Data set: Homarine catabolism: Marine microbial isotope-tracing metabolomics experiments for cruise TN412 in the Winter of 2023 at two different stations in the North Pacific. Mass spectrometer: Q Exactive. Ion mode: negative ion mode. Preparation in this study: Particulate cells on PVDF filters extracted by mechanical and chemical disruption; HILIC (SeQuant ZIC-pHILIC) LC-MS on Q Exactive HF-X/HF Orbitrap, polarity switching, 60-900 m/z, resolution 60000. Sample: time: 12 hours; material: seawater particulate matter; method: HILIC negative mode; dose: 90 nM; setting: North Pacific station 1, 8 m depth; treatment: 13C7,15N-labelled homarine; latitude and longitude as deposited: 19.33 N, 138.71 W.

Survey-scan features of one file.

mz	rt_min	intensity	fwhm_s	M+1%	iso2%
98.024	0.08	2.9e6	4	-	-
107.035	0.08	2.6e6	4	-	-
86.024	0.08	1.9e6	4	-	-
96.008	0.08	1.7e6	4	-	-
75.008	0.08	1.6e6	4	-	-
108.020	0.08	1.5e6	3	-	-
72.992	0.08	1.2e6	4	-	-
74.024	0.08	1.1e6	4	-	-
131.035	0.08	6.0e5	5	-	-
72.008	0.08	4.6e5	4	-	-
87.008	0.08	3.5e5	5	-	-
171.067	0.08	2.5e5	5	-	-
61.987	0.09	1.4e7	4	-	-
82.953	0.09	9.4e6	4	-	-
84.950	0.09	3.6e6	4	-	-
96.959	0.09	3.1e6	5	-	-
94.992	0.09	2.9e6	5	-	-
116.928	0.09	2.3e6	6	-	-
94.980	0.09	1.8e6	5	-	-
80.964	0.09	1.2e6	8	-	-
135.944	0.09	4.5e5	6	-	-
85.999	0.09	2.5e5	5	-	-
112.985	0.09	2.4e5	6	-	-
260.880	0.13	7.5e5	21	-	-
116.959	0.14	5.4e6	11	-	-
236.861	0.14	3.7e6	8	2	20
220.887	0.14	3.3e6	11	-	-
88.039	0.14	2.3e6	6	-	-
160.949	0.14	2.1e6	11	2	8
72.969	0.14	1.9e6	7	-	-
198.905	0.14	1.3e6	10	-	-
276.854	0.14	1.3e6	12	-	-
292.828	0.14	7.6e5	6	-	-
342.826	0.14	5.5e5	12	-	-
222.885	0.14	5.1e5	13	-	-
118.957	0.14	3.8e5	13	-	-
320.844	0.14	3.4e5	5	-	-
414.766	0.14	2.9e5	7	-	-
436.774	0.14	2.6e5	5	-	-
278.852	0.14	2.4e5	8	-	-
374.774	0.16	3.9e5	6	-	-
95.985	0.20	1.0e6	21	-	-
139.975	0.22	9.1e5	30	-	-
106.040	0.22	6.6e5	4	-	-
80.964	0.23	6.0e5	23	-	-
106.040	0.31	5.0e5	4	-	-
61.987	0.39	2.2e6	7	-	-
88.039	0.39	3.8e5	24	-	-
94.980	0.52	6.0e5	11	-	-
61.987	0.53	2.0e6	7	-	-
61.987	0.59	1.9e6	6	-	-
94.980	0.65	5.5e5	7	-	-
95.985	0.65	5.2e5	33	-	-
61.987	0.70	2.0e6	6	-	-
106.040	0.76	5.4e5	4	-	-
94.979	0.76	5.2e5	8	-	-
80.964	0.78	3.8e5	12	-	-
61.987	0.95	2.0e6	8	-	-
94.980	1.00	5.6e5	18	-	-
61.987	1.04	2.1e6	12	-	-
94.979	1.17	5.4e5	4	-	-
61.987	1.20	2.1e6	6	-	-
94.979	1.27	6.1e5	16	-	-
298.943	1.32	2.6e5	8	-	-
351.045	1.38	3.2e5	9	11	-
61.987	1.40	2.2e6	10	-	-
301.048	1.40	3.5e5	7	10	-
315.064	1.43	2.5e5	7	-	-
106.040	1.44	7.7e5	3	-	-
83.024	1.44	2.8e5	4	-	-
61.001	1.46	3.2e5	5	-	-
61.987	1.49	2.2e6	5	-	-
293.176	1.50	7.1e5	11	18	-
255.233	1.50	6.7e5	420	-	-
116.959	1.50	4.7e5	50	-	-
237.036	1.50	3.8e5	6	-	-
199.170	1.52	3.3e5	12	13	-
215.074	1.52	2.8e5	22	-	-
214.081	1.52	2.8e5	18	11	-
61.001	1.53	4.8e5	33	-	-
61.996	1.55	5.0e5	101	-	-
223.020	1.58	9.5e5	6	6	-
162.982	1.60	3.4e5	5	-	-
171.138	1.64	5.5e5	10	14	-
209.095	1.66	7.9e5	7	11	-
449.203	1.67	2.6e6	12	22	4
61.987	1.70	2.4e6	23	-	-
157.123	1.70	1.6e6	8	9	-
106.040	1.72	4.2e5	4	-	-
199.043	1.72	2.6e5	6	-	-
159.084	1.81	8.4e5	9	7	6
143.107	1.81	6.0e5	8	8	-
319.140	1.83	5.2e5	9	15	-
80.964	1.84	3.6e5	68	-	-
106.040	1.84	3.0e5	8	-	-
214.969	1.88	2.9e5	6	-	-
197.082	1.91	4.6e5	7	12	-
61.001	1.94	3.3e5	12	-	-
160.911	1.95	1.1e6	7	-	-
158.911	1.97	1.2e6	7	-	-
